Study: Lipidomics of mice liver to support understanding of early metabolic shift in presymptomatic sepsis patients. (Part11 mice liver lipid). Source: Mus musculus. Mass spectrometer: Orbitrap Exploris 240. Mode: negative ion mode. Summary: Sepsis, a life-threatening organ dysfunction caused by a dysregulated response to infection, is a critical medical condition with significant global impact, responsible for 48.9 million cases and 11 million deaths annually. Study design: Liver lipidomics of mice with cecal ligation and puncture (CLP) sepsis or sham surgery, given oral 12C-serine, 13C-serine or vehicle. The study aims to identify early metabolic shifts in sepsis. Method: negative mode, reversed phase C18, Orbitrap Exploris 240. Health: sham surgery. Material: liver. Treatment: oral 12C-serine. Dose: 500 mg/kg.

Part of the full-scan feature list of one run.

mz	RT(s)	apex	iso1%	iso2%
528.273	68	7.2e4	29	-
526.315	69	8.1e4	-	-
356.923	69	4.9e4	-	-
720.304	70	1.1e5	31	-
658.333	70	7.5e4	33	-
788.291	70	5.9e4	-	-
234.761	72	5.4e4	-	-
502.294	74	2.2e5	31	-
526.294	74	7.1e4	33	-
549.053	74	7.1e4	-	-
560.819	74	4.9e4	-	-
706.821	74	4.8e4	-	-
283.031	75	9.6e4	-	-
499.943	75	8.1e4	-	-
497.946	75	7.2e4	41	-
518.004	75	6.2e4	-	-
278.908	75	5.7e4	-	-
576.863	75	5.0e4	-	-
507.975	76	1.7e5	37	49
460.875	76	5.5e4	-	-
473.282	77	1.9e5	36	-
205.840	77	1.3e5	-	-
616.362	78	6.2e4	-	-
232.764	78	7.0e4	-	-
489.260	79	1.4e5	37	-
204.957	79	6.1e4	-	-
521.991	80	2.2e5	40	57
822.233	80	1.3e5	-	-
222.985	80	8.2e4	-	-
764.290	80	7.5e4	-	-
556.317	80	5.7e4	-	-
366.911	80	5.5e4	-	-
635.337	80	5.1e4	-	-
494.244	80	2.6e5	24	-
203.087	80	2.4e5	-	-
656.299	80	2.0e5	36	-
800.246	80	2.0e5	39	-
297.047	80	2.0e5	24	-
806.263	80	1.8e5	48	-
563.069	80	1.7e5	55	-
868.233	80	1.6e5	-	-
306.937	80	1.5e5	-	-
465.247	80	1.5e5	-	-
532.019	80	1.3e5	28	-
654.311	80	1.2e5	48	-
660.259	80	1.1e5	-	-
436.059	80	9.5e4	-	-
724.287	80	9.4e4	-	-
744.230	80	8.6e4	-	-
692.279	80	8.3e4	-	-
426.031	80	7.9e4	-	-
685.254	80	7.5e4	-	-
874.247	80	7.4e4	-	-
203.978	80	7.2e4	-	-
535.289	80	7.0e4	-	-
512.166	80	7.0e4	-	-
730.245	80	6.2e4	-	-
239.903	80	5.6e4	-	-
277.184	80	5.1e4	-	-
258.959	80	5.0e4	-	-
511.962	80	4.7e4	-	-
592.292	81	2.5e5	37	-
754.246	81	1.5e5	-	-
676.246	81	1.3e5	-	-
201.071	81	1.2e5	-	-
728.245	81	1.2e5	-	-
598.289	81	1.2e5	-	-
203.074	81	1.2e5	-	-
557.321	81	1.2e5	-	-
313.054	81	1.1e5	-	-
1165.619	81	1.1e5	-	-
688.261	81	9.4e4	-	-
1103.651	81	9.2e4	-	-
624.292	81	9.0e4	-	-
686.260	81	7.6e4	-	-
324.942	81	7.1e4	-	-
890.219	81	6.9e4	-	-
744.291	81	6.9e4	-	-
662.257	81	6.9e4	-	-
936.218	81	6.4e4	-	-
884.204	81	5.8e4	-	-
690.260	81	5.7e4	-	-
786.258	81	5.7e4	-	-
227.495	81	5.5e4	-	-
543.224	81	5.2e4	-	-
806.202	81	5.2e4	-	-
628.305	81	5.1e4	-	-
666.276	81	4.9e4	-	-
600.287	81	4.9e4	-	-
222.028	81	4.8e4	-	-
300.013	81	4.8e4	-	-
238.944	81	4.7e4	-	-
952.189	81	4.7e4	-	-
528.309	82	1.1e5	-	-
229.874	82	1.0e5	-	-
212.911	82	1.0e5	-	-
274.960	82	8.8e4	-	-
410.898	82	5.5e4	-	-
493.133	83	1.1e5	-	-
502.138	84	6.8e4	-	-
